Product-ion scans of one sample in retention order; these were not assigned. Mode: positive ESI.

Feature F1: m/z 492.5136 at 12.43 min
225.218 30
239.233 50
242.244 30
242.280 65
254.281 752
255.284 140
256.261 77
268.297 410
269.300 76
478.499 34
492.515 999

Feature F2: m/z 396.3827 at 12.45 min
156.133 78
158.149 999
159.152 92
256.260 365
257.264 65
396.383 265

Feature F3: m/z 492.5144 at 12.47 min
225.217 26
239.233 46
242.245 27
242.281 44
254.281 730
255.284 145
256.261 73
268.297 361
269.301 72
478.498 35
492.514 999

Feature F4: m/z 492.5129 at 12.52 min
225.218 27
239.233 48
242.244 23
242.280 37
254.281 749
255.285 134
256.260 81
268.297 324
269.301 63
478.499 31
492.514 999

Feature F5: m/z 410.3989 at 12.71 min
156.133 198
170.149 34
172.164 999
173.168 114
174.144 122
256.260 59
366.373 43
410.398 163

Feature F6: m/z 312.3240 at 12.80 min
135.110 67
149.091 84
154.118 55
155.101 56
163.106 63
165.122 73
169.117 72
179.138 87
191.138 56
193.154 64
247.202 339
248.205 72
255.229 105
256.261 68
270.277 104
275.197 62
293.209 69
312.324 999

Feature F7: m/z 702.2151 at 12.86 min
133.080 136
177.107 150
223.060 362
266.996 196
281.049 368
291.229 178
297.080 95
299.060 130
341.016 343
342.016 101
343.013 90
355.069 999
356.069 295
357.066 198
359.027 156
371.100 147
429.089 165
551.329 96

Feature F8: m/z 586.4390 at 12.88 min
133.080 399
177.107 309
221.134 130
270.241 114
283.261 119
298.271 125
298.308 320
311.293 290
318.238 160
371.227 244
418.250 234
474.314 999
475.316 305
530.377 598
531.381 168
582.583 274
583.492 130
583.587 282

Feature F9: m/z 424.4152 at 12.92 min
133.080 38
184.165 35
186.181 999
187.184 100
256.261 121
341.265 69
424.415 125

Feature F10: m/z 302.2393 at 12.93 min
133.095 60
151.106 65
160.002 55
167.987 75
212.233 999
213.239 165
219.170 66
254.244 104
255.153 120
264.025 70
282.277 112
298.310 453
299.107 62
299.145 74
299.180 274
299.213 56
299.312 339
300.288 111

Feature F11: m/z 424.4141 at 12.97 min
130.153 50
133.080 128
170.006 68
184.022 116
184.165 102
184.201 36
186.180 999
186.216 34
187.183 91
195.118 62
198.038 59
239.146 85
256.261 346
257.265 57
341.264 108
342.269 54
421.242 48
424.416 116

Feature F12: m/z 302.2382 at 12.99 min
147.112 53
158.005 59
212.233 999
213.236 176
219.986 55
247.239 57
254.246 64
255.155 69
257.265 68
264.028 50
282.276 77
298.309 415
299.144 118
299.180 198
299.215 82
299.312 248
300.182 60
300.285 60

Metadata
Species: Aspergillus fumigatus
Instrument: impact II
Study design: Aspergillus fumigatus CBS144.89 was grown in three different media (AF6, YPD and EG:JM). The design compares metabolite profiles across media.
Sample: medium: YPD; strain: CBS144.89
Data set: Aspergillus fumigatus CBS144.89 in different media
Accession: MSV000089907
